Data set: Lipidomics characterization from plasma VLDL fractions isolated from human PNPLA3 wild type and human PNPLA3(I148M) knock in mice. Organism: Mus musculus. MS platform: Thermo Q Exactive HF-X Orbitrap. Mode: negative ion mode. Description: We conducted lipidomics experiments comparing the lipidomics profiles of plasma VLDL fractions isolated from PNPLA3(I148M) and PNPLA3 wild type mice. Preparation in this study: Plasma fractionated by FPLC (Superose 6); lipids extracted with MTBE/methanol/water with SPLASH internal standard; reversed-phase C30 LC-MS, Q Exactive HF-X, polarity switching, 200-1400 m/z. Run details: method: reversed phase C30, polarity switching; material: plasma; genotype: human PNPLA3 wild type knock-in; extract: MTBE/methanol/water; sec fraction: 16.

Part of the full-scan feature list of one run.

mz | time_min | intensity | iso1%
219.8452 | 1.01 | 9.8e5 | -
256.8221 | 1.01 | 9.6e5 | -
253.8268 | 1.01 | 9.4e5 | -
261.8127 | 1.01 | 9.3e5 | -
265.8509 | 1.01 | 7.5e5 | -
221.8423 | 1.01 | 7.3e5 | -
211.8306 | 1.01 | 6.9e5 | -
343.9103 | 1.01 | 5.8e5 | -
267.8478 | 1.01 | 5.1e5 | -
225.8456 | 1.01 | 4.2e5 | -
220.8553 | 1.01 | 3.6e5 | -
206.8393 | 1.01 | 3.6e5 | -
238.9317 | 1.01 | 3.1e5 | -
229.9203 | 1.01 | 2.9e5 | -
316.9486 | 1.01 | 2.4e5 | -
231.9175 | 1.01 | 2.3e5 | -
306.9194 | 1.01 | 2.1e5 | -
217.8653 | 1.02 | 1.3e6 | -
241.9944 | 1.02 | 2.2e5 | -
249.0502 | 1.04 | 2.6e5 | -
248.9537 | 1.04 | 2.4e5 | -
239.0924 | 1.13 | 2.6e5 | -
227.0714 | 1.14 | 2.6e5 | -
242.1764 | 1.19 | 5.4e5 | 18
211.0972 | 1.19 | 2.9e5 | -
447.1349 | 1.19 | 2.5e5 | -
305.1188 | 1.20 | 3.2e5 | 26
209.0946 | 1.28 | 5.3e5 | 11
225.0718 | 1.29 | 8.0e5 | 9
536.9750 | 1.29 | 3.2e5 | -
309.1712 | 1.35 | 2.1e5 | 23
249.0447 | 1.37 | 5.1e5 | -
248.9057 | 1.37 | 2.9e5 | -
237.1261 | 1.38 | 5.9e5 | 10
448.0424 | 1.38 | 2.9e5 | -
293.1763 | 1.40 | 7.5e5 | 20
242.0826 | 1.46 | 3.8e5 | 18
409.1086 | 1.47 | 2.4e5 | 29
248.9931 | 1.53 | 2.4e5 | -
265.1576 | 1.56 | 3.5e5 | 17
248.9045 | 1.59 | 4.6e5 | -
248.9403 | 1.65 | 2.3e5 | -
265.1482 | 1.67 | 2.8e5 | -
346.8722 | 1.68 | 2.9e6 | -
249.0495 | 1.73 | 3.0e5 | -
297.1532 | 1.74 | 2.5e5 | 15
350.8675 | 1.76 | 4.6e5 | -
249.0461 | 1.81 | 5.1e5 | -
248.8971 | 1.81 | 3.4e5 | -
248.8997 | 1.90 | 5.1e5 | -
249.0500 | 1.90 | 2.7e5 | -
249.0060 | 1.92 | 2.4e5 | -
249.0441 | 1.99 | 5.2e5 | -
311.1691 | 2.05 | 5.5e5 | 18
248.9538 | 2.05 | 2.6e5 | -
346.1453 | 2.05 | 2.3e5 | 26
249.0411 | 2.07 | 2.8e5 | -
231.9317 | 2.10 | 6.3e5 | -
225.8971 | 2.10 | 4.0e5 | -
348.8699 | 2.13 | 2.3e6 | -
356.9011 | 2.13 | 1.7e6 | 4
248.9012 | 2.13 | 5.5e5 | -
248.9539 | 2.28 | 2.4e5 | -
248.9045 | 2.35 | 4.5e5 | -
249.0413 | 2.40 | 3.5e5 | -
248.9409 | 2.41 | 2.2e5 | -
325.1846 | 2.43 | 3.8e5 | -
249.0469 | 2.55 | 5.8e5 | -
248.9430 | 2.58 | 2.3e5 | -
248.9931 | 2.65 | 3.3e5 | -
249.0431 | 2.74 | 5.4e5 | -
358.8992 | 2.76 | 6.8e5 | -
312.9111 | 2.76 | 6.6e5 | -
337.9064 | 2.76 | 2.7e5 | -
249.0056 | 2.76 | 2.2e5 | -
248.9010 | 2.83 | 6.4e5 | -
248.9426 | 2.84 | 2.2e5 | -
248.9537 | 2.98 | 3.1e5 | -
248.9432 | 2.98 | 2.4e5 | -
249.0489 | 3.07 | 5.3e5 | -
248.9853 | 3.08 | 7.2e5 | -
248.9974 | 3.11 | 2.3e5 | -
249.0418 | 3.13 | 4.5e5 | -
248.9536 | 3.20 | 2.6e5 | -
248.9053 | 3.23 | 4.5e5 | -
560.8764 | 3.28 | 4.9e5 | -
249.0060 | 3.28 | 2.7e5 | -
249.0449 | 3.32 | 6.6e5 | -
573.3911 | 3.39 | 3.2e6 | 30
572.3850 | 3.39 | 2.6e5 | -
249.0060 | 3.47 | 2.3e5 | -
485.3386 | 3.53 | 1.0e6 | 25
249.0493 | 3.57 | 4.7e5 | -
249.0428 | 3.62 | 5.4e5 | -
248.9673 | 3.63 | 1.6e6 | -
248.9054 | 3.78 | 4.4e5 | -
249.0442 | 3.80 | 6.6e5 | -
248.9008 | 3.83 | 6.7e5 | -
249.0040 | 3.83 | 2.5e5 | -
248.9396 | 3.84 | 2.9e5 | -
248.9493 | 3.86 | 2.2e5 | -
248.8969 | 3.98 | 3.8e5 | -
248.9853 | 4.02 | 7.3e5 | -
248.9051 | 4.02 | 4.9e5 | -
248.9446 | 4.14 | 2.8e5 | -
248.9007 | 4.19 | 6.9e5 | -
248.9973 | 4.28 | 2.4e5 | -
231.9317 | 4.31 | 1.1e6 | -
210.8838 | 4.31 | 3.8e5 | -
348.8587 | 4.31 | 3.4e5 | -
314.9093 | 4.31 | 3.1e5 | -
212.8818 | 4.31 | 2.8e5 | -
562.8747 | 4.31 | 2.2e5 | -
249.0485 | 4.32 | 5.8e5 | -
248.9537 | 4.32 | 3.6e5 | -
248.9853 | 4.36 | 7.8e5 | -
249.0444 | 4.36 | 7.2e5 | -
248.8997 | 4.50 | 6.6e5 | -
248.9046 | 4.54 | 5.8e5 | -
248.9493 | 4.57 | 2.2e5 | -
248.8976 | 4.75 | 5.9e5 | -
249.0469 | 4.87 | 7.0e5 | -
352.2863 | 4.88 | 1.6e6 | 26
248.9448 | 4.88 | 2.6e5 | -
249.0064 | 4.91 | 2.6e5 | -
248.9931 | 4.96 | 3.7e5 | -
248.9427 | 4.99 | 3.0e5 | -
248.9974 | 4.99 | 2.2e5 | -
249.0064 | 5.17 | 2.7e5 | -
248.8980 | 5.18 | 6.4e5 | -
248.9537 | 5.23 | 3.9e5 | -
248.9016 | 5.34 | 7.0e5 | -
248.9405 | 5.34 | 2.7e5 | -
248.9853 | 5.36 | 7.6e5 | -
248.9931 | 5.36 | 3.8e5 | -
249.0020 | 5.36 | 2.6e5 | -
248.9051 | 5.45 | 4.9e5 | -
248.9447 | 5.49 | 2.4e5 | -
249.0058 | 5.69 | 3.0e5 | -
248.8980 | 5.70 | 6.4e5 | -
248.9013 | 5.75 | 7.3e5 | -
210.8837 | 5.75 | 2.7e5 | -
249.0411 | 5.76 | 4.4e5 | -
248.9401 | 5.79 | 2.8e5 | -
249.0449 | 5.85 | 7.3e5 | -
248.9448 | 5.87 | 2.7e5 | -
249.0049 | 5.91 | 2.6e5 | -
248.9387 | 5.97 | 2.8e5 | -
249.0061 | 6.11 | 2.9e5 | -
249.0405 | 6.15 | 3.3e5 | -
249.0020 | 6.20 | 2.6e5 | -
248.9042 | 6.25 | 5.8e5 | -
248.9451 | 6.28 | 2.4e5 | -
249.0061 | 6.30 | 2.9e5 | -
248.8980 | 6.33 | 6.2e5 | -
248.9853 | 6.51 | 1.0e6 | -
608.8464 | 6.52 | 2.8e5 | -
249.0417 | 6.57 | 5.4e5 | -
584.9064 | 6.58 | 3.1e5 | -
570.8907 | 6.67 | 3.3e5 | -
248.9494 | 6.67 | 2.8e5 | -
654.8256 | 6.68 | 2.3e5 | -
248.9445 | 6.70 | 3.5e5 | -
468.9420 | 6.73 | 2.2e5 | -
248.8976 | 6.77 | 7.2e5 | -
249.0060 | 6.77 | 4.1e5 | -
606.8492 | 6.77 | 3.4e5 | -
248.9931 | 6.79 | 4.8e5 | -
604.8517 | 6.79 | 2.6e5 | -
656.8230 | 6.79 | 2.3e5 | -
504.9005 | 6.80 | 3.0e5 | -
620.8645 | 6.82 | 4.2e5 | -
248.9407 | 6.82 | 3.8e5 | -
502.9034 | 6.85 | 2.8e5 | -
248.9056 | 6.86 | 5.2e5 | -
554.8741 | 6.86 | 2.2e5 | -
248.9536 | 6.89 | 4.9e5 | -
249.0487 | 6.98 | 8.2e5 | -
516.9189 | 7.02 | 2.5e5 | -
248.9494 | 7.10 | 3.1e5 | -
552.8774 | 7.11 | 2.4e5 | -
518.9159 | 7.12 | 2.8e5 | -
249.0454 | 7.14 | 9.6e5 | -
747.6182 | 7.14 | 2.6e5 | -
618.8678 | 7.17 | 3.0e5 | -
248.9853 | 7.21 | 9.0e5 | -
249.0020 | 7.24 | 3.1e5 | -
212.9105 | 7.26 | 3.7e5 | -
465.3048 | 7.27 | 4.7e5 | 35
248.9015 | 7.29 | 9.3e5 | -
574.8847 | 7.29 | 2.5e5 | -
248.9052 | 7.30 | 6.5e5 | -
572.8879 | 7.30 | 3.6e5 | -
746.6153 | 7.33 | 8.4e5 | -
588.9002 | 7.33 | 2.7e5 | -
586.9036 | 7.39 | 3.4e5 | 25
813.5994 | 7.39 | 3.1e5 | 51
745.6119 | 7.40 | 1.6e6 | -
622.8618 | 7.43 | 3.1e5 | -
726.6463 | 7.43 | 2.5e5 | -
249.0417 | 7.51 | 5.9e5 | -
248.8981 | 7.63 | 7.8e5 | -
520.9123 | 7.67 | 2.5e5 | -
248.9021 | 7.68 | 8.8e5 | -
725.6429 | 7.68 | 4.4e5 | -
248.9404 | 7.85 | 3.7e5 | -
248.9021 | 7.93 | 8.4e5 | -
249.0412 | 7.93 | 5.2e5 | -
248.9446 | 7.99 | 3.0e5 | -
248.9017 | 8.11 | 8.6e5 | -
248.9853 | 8.17 | 8.9e5 | -
248.9046 | 8.38 | 6.4e5 | -
249.0466 | 8.41 | 8.6e5 | -
249.0021 | 8.51 | 3.1e5 | -
248.9028 | 8.55 | 8.5e5 | -
249.0416 | 8.55 | 5.9e5 | -
249.0457 | 8.78 | 8.8e5 | -
248.9931 | 8.78 | 4.3e5 | -
248.9494 | 8.80 | 2.4e5 | -
350.8677 | 8.91 | 2.4e5 | -
248.8986 | 8.98 | 7.4e5 | -
248.9053 | 9.03 | 4.7e5 | -
248.9536 | 9.10 | 3.7e5 | -
249.0496 | 9.26 | 5.8e5 | -
249.0426 | 9.34 | 6.5e5 | -
248.9537 | 9.37 | 4.0e5 | -
248.9853 | 9.44 | 9.3e5 | -
248.9013 | 9.44 | 8.9e5 | -
248.9536 | 9.54 | 3.6e5 | -
560.8764 | 9.63 | 3.9e5 | -
248.9931 | 9.71 | 4.8e5 | -
249.0452 | 9.79 | 8.8e5 | -
249.0416 | 9.90 | 5.1e5 | -
249.0019 | 9.93 | 3.3e5 | -
212.9106 | 9.96 | 2.5e5 | -
248.9494 | 9.97 | 2.9e5 | -
248.9853 | 10.01 | 1.0e6 | -
248.9034 | 10.09 | 8.6e5 | -
249.0406 | 10.09 | 3.9e5 | -
231.9316 | 10.10 | 9.5e5 | -
350.8676 | 10.10 | 2.1e5 | -
346.8721 | 10.15 | 1.4e6 | -
348.8698 | 10.15 | 1.0e6 | -
249.0468 | 10.16 | 9.0e5 | -
248.8976 | 10.18 | 6.0e5 | -
249.0406 | 10.21 | 4.1e5 | -
248.9372 | 10.27 | 2.1e5 | -
701.5857 | 10.28 | 3.3e5 | -
248.9052 | 10.35 | 6.4e5 | -
248.9022 | 10.46 | 8.8e5 | -
248.9537 | 10.46 | 4.2e5 | -
249.0093 | 10.61 | 2.3e5 | -
249.0476 | 10.63 | 8.1e5 | -
249.0429 | 10.68 | 7.4e5 | -
248.9536 | 10.72 | 4.3e5 | -
248.9494 | 10.77 | 2.4e5 | -
248.8979 | 10.83 | 7.4e5 | -
248.9409 | 10.84 | 3.8e5 | -
248.9052 | 10.89 | 6.4e5 | -
248.9853 | 10.90 | 1.2e6 | -
249.0057 | 10.94 | 4.2e5 | -
248.9535 | 10.97 | 3.9e5 | -
310.9312 | 11.02 | 2.2e5 | -
249.0492 | 11.08 | 5.9e5 | -
248.9493 | 11.14 | 2.9e5 | -
316.9483 | 11.19 | 2.7e5 | -
346.8721 | 11.27 | 1.0e6 | -
348.8699 | 11.27 | 7.7e5 | -
249.0414 | 11.27 | 6.7e5 | -
560.8763 | 11.27 | 2.4e5 | -
248.9447 | 11.31 | 3.3e5 | -
248.8970 | 11.33 | 5.4e5 | -
248.9493 | 11.39 | 2.6e5 | -
249.0491 | 11.49 | 7.1e5 | -
248.9536 | 11.61 | 4.7e5 | -
248.9016 | 11.64 | 9.2e5 | -
248.9048 | 11.70 | 7.5e5 | -
249.0473 | 11.81 | 9.0e5 | -
248.9405 | 11.81 | 3.5e5 | -
248.9853 | 11.83 | 9.3e5 | -
248.8971 | 11.83 | 5.4e5 | -
248.9494 | 11.90 | 2.6e5 | -
248.9446 | 11.96 | 2.9e5 | -
346.8721 | 12.00 | 1.2e6 | -
348.8697 | 12.00 | 8.2e5 | -
358.8993 | 12.00 | 2.5e5 | -
798.6077 | 12.11 | 5.2e5 | -
560.8764 | 12.18 | 2.5e5 | -
358.8991 | 12.18 | 2.2e5 | -
248.8976 | 12.20 | 6.6e5 | -
747.5675 | 12.21 | 2.5e5 | 44
850.5621 | 12.23 | 1.0e6 | 54
346.8721 | 12.24 | 1.1e6 | -
348.8699 | 12.24 | 8.8e5 | -
719.5879 | 12.24 | 3.0e5 | -
797.6042 | 12.26 | 9.9e5 | -
777.6355 | 12.26 | 2.3e5 | 53
729.6168 | 12.28 | 3.5e6 | 49
248.9852 | 12.28 | 1.1e6 | -
249.0468 | 12.28 | 9.7e5 | -
249.0017 | 12.28 | 3.6e5 | -
542.8554 | 12.28 | 2.4e5 | -
248.9005 | 12.30 | 1.0e6 | -
709.6480 | 12.30 | 6.8e5 | 47
468.9420 | 12.30 | 6.6e5 | 17
536.8642 | 12.30 | 4.9e5 | 19
248.9414 | 12.30 | 3.8e5 | -
586.8380 | 12.30 | 3.3e5 | -
458.8949 | 12.30 | 3.0e5 | -
486.9520 | 12.30 | 2.4e5 | -
522.9101 | 12.30 | 2.3e5 | -
426.9682 | 12.31 | 1.2e6 | 10
504.9005 | 12.31 | 1.0e6 | 18
280.9399 | 12.31 | 7.2e5 | -
538.8611 | 12.31 | 6.2e5 | 20
384.9357 | 12.31 | 5.2e5 | -
482.9578 | 12.31 | 4.8e5 | -
556.8707 | 12.31 | 3.2e5 | -
472.9360 | 12.31 | 3.2e5 | -
506.8717 | 12.31 | 2.7e5 | -
514.9218 | 12.33 | 3.4e5 | 21
456.8979 | 12.33 | 2.7e5 | -
312.0428 | 12.34 | 1.0e6 | 7
502.9033 | 12.34 | 8.9e5 | 19
516.9188 | 12.34 | 8.6e5 | -
552.8772 | 12.34 | 7.6e5 | -
396.8914 | 12.34 | 5.9e5 | -
383.0800 | 12.34 | 4.6e5 | -
484.9548 | 12.34 | 4.6e5 | -
466.9448 | 12.34 | 3.2e5 | 29
456.9607 | 12.34 | 2.5e5 | -
398.8866 | 12.34 | 2.4e5 | -
572.8221 | 12.34 | 2.3e5 | -
518.9157 | 12.36 | 8.4e5 | 18
506.8973 | 12.36 | 6.9e5 | -
293.1763 | 12.36 | 3.8e5 | -
500.9065 | 12.36 | 3.7e5 | -
588.8354 | 12.36 | 2.8e5 | -
494.8528 | 12.36 | 2.3e5 | -
584.8411 | 12.36 | 2.1e5 | -
249.0500 | 12.37 | 5.4e5 | -
782.6397 | 12.39 | 5.5e6 | 44
850.6270 | 12.39 | 3.3e5 | 38
520.9125 | 12.40 | 6.4e5 | -
550.8804 | 12.40 | 6.1e5 | 16
554.8739 | 12.40 | 5.8e5 | -
470.9391 | 12.40 | 5.7e5 | -
280.9829 | 12.40 | 3.9e5 | -
508.8940 | 12.40 | 3.0e5 | 19
490.8588 | 12.40 | 2.5e5 | -
249.0426 | 12.42 | 8.5e5 | -
492.8561 | 12.42 | 2.9e5 | -
548.8832 | 12.42 | 2.1e5 | -
222.9690 | 12.43 | 2.9e5 | -
781.6328 | 12.43 | 2.3e5 | -
740.5482 | 12.45 | 8.5e6 | 42
808.5359 | 12.45 | 2.8e5 | 48
248.9930 | 12.46 | 5.6e5 | -
739.5417 | 12.46 | 5.6e5 | -
248.9668 | 12.55 | 2.4e6 | -
249.0017 | 12.58 | 3.6e5 | -
212.9106 | 12.61 | 5.5e5 | -
228.9054 | 12.61 | 2.1e5 | -
248.8965 | 12.64 | 4.8e5 | -
826.5623 | 12.65 | 1.4e6 | 53
296.9819 | 12.72 | 2.5e5 | -
248.9536 | 12.80 | 4.4e5 | -
249.0062 | 12.80 | 3.5e5 | -
248.9063 | 12.83 | 3.3e5 | -
560.8761 | 12.83 | 2.8e5 | -
346.8721 | 12.85 | 1.2e6 | -
348.8698 | 12.85 | 9.2e5 | -
356.9011 | 12.85 | 4.2e5 | -
249.0417 | 12.88 | 6.4e5 | -
802.5621 | 12.89 | 2.8e6 | 46
828.5771 | 12.92 | 2.2e5 | -
248.9034 | 12.94 | 8.4e5 | -
346.8720 | 13.01 | 1.2e6 | -
348.8698 | 13.01 | 8.9e5 | -
248.8982 | 13.01 | 7.7e5 | -
249.0506 | 13.07 | 4.3e5 | -
249.0056 | 13.08 | 3.1e5 | -
371.1189 | 13.21 | 4.2e5 | -
343.1239 | 13.21 | 2.3e5 | -
570.8909 | 13.23 | 2.7e5 | -
606.8491 | 13.23 | 2.3e5 | -
426.9682 | 13.24 | 7.5e5 | -
330.1121 | 13.24 | 2.6e5 | -
797.6061 | 13.26 | 2.4e7 | 46
504.9005 | 13.26 | 3.3e5 | -
502.9035 | 13.26 | 2.9e5 | -
482.9580 | 13.26 | 2.3e5 | -
536.9297 | 13.26 | 2.2e5 | -
796.6000 | 13.27 | 1.6e6 | -
865.5935 | 13.27 | 1.0e6 | 51
572.8879 | 13.27 | 3.1e5 | 21
516.9188 | 13.27 | 3.0e5 | -
933.5814 | 13.27 | 2.9e5 | 55
620.8647 | 13.27 | 2.9e5 | -
518.9161 | 13.27 | 2.8e5 | -
